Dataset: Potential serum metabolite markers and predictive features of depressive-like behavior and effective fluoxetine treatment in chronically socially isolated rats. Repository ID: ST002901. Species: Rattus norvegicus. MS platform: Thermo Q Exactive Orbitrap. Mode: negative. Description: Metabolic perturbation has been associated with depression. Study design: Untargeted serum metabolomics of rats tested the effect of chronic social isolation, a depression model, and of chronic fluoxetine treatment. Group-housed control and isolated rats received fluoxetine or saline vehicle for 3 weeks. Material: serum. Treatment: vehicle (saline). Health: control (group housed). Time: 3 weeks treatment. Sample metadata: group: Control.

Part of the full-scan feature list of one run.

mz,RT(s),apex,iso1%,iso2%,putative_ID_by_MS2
155.060,967,6.2e5,7,-,
138.095,987,7.2e5,-,-,
173.105,990,6.8e7,7,-,
89.025,990,3.4e7,3,-,
131.084,990,2.3e7,0,-,
183.113,990,3.1e6,-,-,
347.216,990,1.9e6,12,-,
156.079,990,1.7e6,6,-,
132.087,990,1.3e6,2,-,
219.110,990,1.2e6,8,-,
87.009,990,1.2e6,-,-,
393.222,990,1.1e6,13,-,
174.103,990,1.0e6,6,-,
567.333,990,9.1e5,25,-,
241.092,990,7.8e5,7,-,
168.079,997,6.5e6,7,-,
91.004,997,2.2e6,-,-,
189.125,997,6.2e5,-,-,
225.100,1010,6.7e5,8,-,
145.099,1013,1.0e7,6,-,
112.987,1013,2.5e6,-,-,
126.937,1013,5.8e5,-,-,
92.035,1017,1.3e6,-,-,
90.028,1017,1.2e6,-,-,
91.004,1030,2.3e6,-,-,
131.084,1037,1.4e6,5,-,
89.025,1040,3.3e7,-,-,
90.028,1050,1.1e6,-,-,
87.009,1053,1.1e6,-,-,
87.009,1080,1.1e6,-,-,
89.025,1083,3.1e7,3,1,
91.004,1083,2.1e6,-,-,
92.035,1083,1.2e6,-,-,
307.151,1087,1.2e6,12,2,C12H23N2O7-
89.025,1090,3.1e7,3,-,
89.025,1103,3.1e7,-,-,
89.025,1130,3.0e7,3,-,
92.035,1140,1.3e6,-,-,
87.009,1143,1.2e6,-,-,
92.035,1150,1.3e6,-,-,
90.028,1150,1.0e6,-,-,
112.987,1153,2.4e6,-,-,
91.004,1153,2.4e6,-,-,
190.929,1170,8.6e5,-,-,
89.025,1186,3.0e7,-,-,
87.009,1200,1.1e6,-,-,
89.025,1206,2.9e7,3,-,
174.957,1206,4.2e6,3,1,
92.035,1206,1.3e6,-,-,
87.009,1230,1.1e6,-,-,
91.004,1249,2.0e6,-,-,
89.025,1253,2.8e7,3,-,
91.004,1259,2.1e6,-,-,
89.025,1263,2.8e7,3,-,
90.028,1279,9.4e5,5,-,
87.009,1283,1.1e6,-,-,
92.035,1286,1.3e6,-,-,
91.004,1313,2.5e6,-,-,
112.987,1313,2.4e6,-,-,
87.009,1313,1.1e6,-,-,
90.028,1316,9.5e5,-,-,
92.035,1322,1.3e6,-,-,
91.004,1349,1.7e6,-,-,
92.035,1352,1.3e6,-,-,
92.035,1365,1.3e6,-,-,
90.028,1369,8.7e5,-,-,
91.004,1379,2.1e6,-,-,
92.035,1382,1.3e6,-,-,
87.009,1382,1.1e6,-,-,
112.987,1385,2.5e6,-,-,
89.025,1392,2.8e7,-,-,
91.004,1392,2.4e6,-,-,
126.937,1392,6.1e5,-,-,
92.035,1399,1.3e6,-,-,
90.028,1402,9.4e5,-,-,
92.035,1409,1.2e6,-,-,
91.004,1422,2.4e6,-,-,
89.025,1425,2.6e7,-,-,
87.009,1425,1.0e6,-,-,
90.028,1442,9.0e5,-,-,
89.025,1452,2.4e7,-,-,
89.025,1468,2.7e7,-,-,
91.004,1468,2.4e6,-,-,
160.843,1468,6.3e5,-,-,
92.035,1482,1.2e6,-,-,
91.004,1485,2.0e6,-,-,
91.004,1488,2.1e6,-,-,
92.035,1488,1.1e6,-,-,
87.009,1488,1.0e6,-,-,
89.025,1498,2.5e7,3,-,
89.025,1522,2.4e7,-,-,
92.035,1525,9.8e5,-,-,
160.843,1528,8.1e5,-,-,
87.009,1532,8.9e5,-,-,
91.004,1535,1.7e6,-,-,
162.840,1539,9.6e5,-,-,
91.004,1545,2.0e6,-,-,
160.843,1565,1.7e6,-,-,
89.025,1569,2.3e7,-,-,
92.035,1576,9.7e5,-,-,
89.025,1582,2.2e7,3,-,
91.004,1582,1.6e6,-,-,
92.035,1586,9.6e5,-,-,
160.843,1599,2.0e6,-,-,
162.840,1599,2.0e6,-,-,
87.009,1602,8.7e5,-,-,
92.035,1606,8.4e5,-,-,
91.004,1619,1.7e6,-,-,
160.843,1622,2.3e6,3,95,
164.837,1622,7.0e5,-,-,
90.028,1622,6.7e5,-,-,
91.004,1639,1.4e6,-,-,
87.009,1639,7.4e5,-,-,
187.862,1643,1.2e6,3,65,
89.025,1649,1.8e7,-,-,
160.843,1660,2.0e6,-,-,
87.009,1673,6.3e5,-,-,
92.035,1683,6.6e5,-,-,
92.035,1693,5.9e5,-,-,
160.843,1697,1.3e6,-,-,
91.004,1697,1.0e6,-,-,
91.004,1710,8.1e5,-,-,
197.809,1727,8.9e5,2,48,
195.812,1727,7.3e5,2,1,
149.996,1727,7.0e5,-,-,
61.988,1737,6.3e5,-,-,
89.025,1782,8.5e6,-,-,
89.025,1800,7.2e6,-,-,
89.025,1807,7.4e6,-,-,
89.025,1864,5.6e6,3,-,
61.988,1881,1.1e6,-,-,
89.025,1885,5.6e6,-,-,
89.025,1896,6.6e6,-,-,
89.025,1921,6.2e6,3,-,
61.988,1931,1.2e6,-,-,
